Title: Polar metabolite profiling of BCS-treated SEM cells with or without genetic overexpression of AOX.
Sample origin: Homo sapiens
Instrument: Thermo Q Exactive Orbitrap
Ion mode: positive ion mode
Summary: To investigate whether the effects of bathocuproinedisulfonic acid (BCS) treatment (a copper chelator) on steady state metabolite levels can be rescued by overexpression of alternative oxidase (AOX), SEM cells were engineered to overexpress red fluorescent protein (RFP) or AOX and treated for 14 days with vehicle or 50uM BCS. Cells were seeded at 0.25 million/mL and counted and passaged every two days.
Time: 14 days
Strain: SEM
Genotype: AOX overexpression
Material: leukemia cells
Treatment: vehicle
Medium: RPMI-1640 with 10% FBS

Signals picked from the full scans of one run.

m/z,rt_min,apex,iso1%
539.846,17.98,6.2e5,-
274.894,17.98,5.8e5,-
853.784,17.98,5.6e5,20
970.739,17.98,5.5e5,-
340.880,18.00,4.8e7,4
380.872,18.00,3.2e7,4
446.844,18.00,2.5e7,5
552.810,18.00,1.5e7,6
402.880,18.00,1.0e7,5
658.770,18.00,6.3e6,10
296.917,18.00,6.1e6,-
530.827,18.00,5.6e6,-
614.805,18.00,5.1e6,8
592.826,18.00,4.9e6,9
486.863,18.00,4.8e6,6
570.843,18.00,4.4e6,9
764.729,18.00,2.9e6,-
354.893,18.00,2.8e6,-
275.912,18.00,2.2e6,-
128.957,18.00,1.8e6,-
212.935,18.00,1.5e6,-
236.921,18.00,1.2e6,-
665.816,18.00,1.2e6,-
541.819,18.00,1.1e6,-
718.796,18.00,1.1e6,-
749.792,18.00,1.0e6,-
848.710,18.00,9.8e5,-
802.777,18.00,9.4e5,16
866.752,18.00,9.1e5,-
910.717,18.00,9.0e5,-
729.787,18.00,8.9e5,-
968.768,18.00,8.7e5,-
687.794,18.00,8.3e5,-
656.797,18.00,8.3e5,-
875.767,18.00,8.0e5,-
678.761,18.00,7.9e5,-
855.757,18.00,7.5e5,-
917.761,18.00,7.4e5,-
769.803,18.00,6.8e5,-
740.779,18.00,6.6e5,-
488.840,18.00,6.4e5,-
709.777,18.00,6.0e5,-
959.749,18.00,5.9e5,-
731.746,18.00,5.7e5,-
632.842,18.02,2.2e6,10
738.806,18.02,2.1e6,-
906.770,18.02,1.9e6,16
826.733,18.02,1.8e6,-
760.784,18.02,1.7e6,12
932.698,18.02,1.1e6,-
625.782,18.02,1.0e6,-
711.749,18.02,9.8e5,-
623.823,18.02,9.0e5,-
833.780,18.02,9.0e5,23
685.821,18.02,7.5e5,-
694.840,18.02,6.8e5,-
550.838,18.02,6.7e5,-
886.758,18.02,6.7e5,22
897.750,18.02,6.2e5,-
677.806,18.02,5.7e5,-
128.953,18.05,2.6e8,1
168.946,18.05,3.0e7,-
636.787,18.05,5.8e6,-
592.800,18.05,5.8e6,6
420.865,18.05,3.4e6,5
720.769,18.05,3.1e6,9
526.882,18.05,2.5e6,-
548.865,18.05,2.2e6,-
358.891,18.05,1.7e6,-
634.815,18.05,1.0e6,-
561.825,18.05,6.8e5,-
610.859,18.05,6.2e5,-
948.757,18.05,5.7e5,-
234.917,18.07,8.9e7,3
274.910,18.07,8.2e7,-
486.837,18.07,1.5e7,5
424.862,18.07,1.1e7,-
208.938,18.07,7.4e6,-
314.901,18.07,5.9e6,3
464.880,18.07,4.2e6,-
698.785,18.07,3.8e6,-
698.759,18.07,2.3e6,10
380.898,18.07,2.2e6,7
822.787,18.07,1.9e6,13
742.752,18.07,1.7e6,12
928.753,18.07,1.7e6,17
950.730,18.07,1.2e6,-
342.884,18.07,9.6e5,-
581.835,18.07,9.4e5,-
696.813,18.07,9.2e5,-
519.837,18.07,8.8e5,-
499.826,18.07,8.5e5,-
791.785,18.07,8.5e5,-
813.769,18.07,7.1e5,-
771.775,18.07,7.0e5,-
358.916,18.07,5.6e5,-
676.803,18.10,3.9e6,-
276.913,18.10,1.3e6,-
707.804,18.10,1.2e6,-
780.794,18.10,1.2e6,-
990.751,18.10,1.1e6,-
583.807,18.10,8.3e5,-
939.744,18.10,5.8e5,-
466.839,18.10,5.7e5,-
128.991,18.15,5.5e5,-
128.948,18.17,1.7e6,-
74.096,18.20,1.4e6,-
144.927,18.27,1.1e6,-
74.096,18.39,1.3e6,6
160.901,18.39,8.3e5,-
396.846,18.39,7.0e5,-
144.927,18.42,1.3e7,1
250.891,18.42,2.7e6,2
290.883,18.42,1.9e6,3
356.854,18.42,8.7e5,-
184.920,18.45,1.5e6,-
171.149,18.45,9.3e5,-
306.857,18.47,8.0e5,-
266.865,18.50,1.5e6,3
78.955,18.52,1.5e6,-
200.894,18.52,1.0e6,-
322.830,18.52,5.5e5,-
160.901,18.55,1.1e7,1
176.875,18.55,7.3e6,-
282.838,18.55,1.3e6,-
94.929,18.57,3.1e6,-
216.867,18.60,7.4e5,-
298.812,18.62,1.2e6,2
176.875,18.65,1.1e7,1
94.929,18.65,4.1e6,-
314.786,18.68,6.7e5,-
96.927,18.68,6.3e5,-
144.927,18.86,3.2e6,-
128.953,18.86,1.3e6,-
144.927,19.12,1.2e6,-
128.953,19.22,8.8e5,-
146.165,19.95,8.7e5,-
212.095,19.98,1.4e6,-
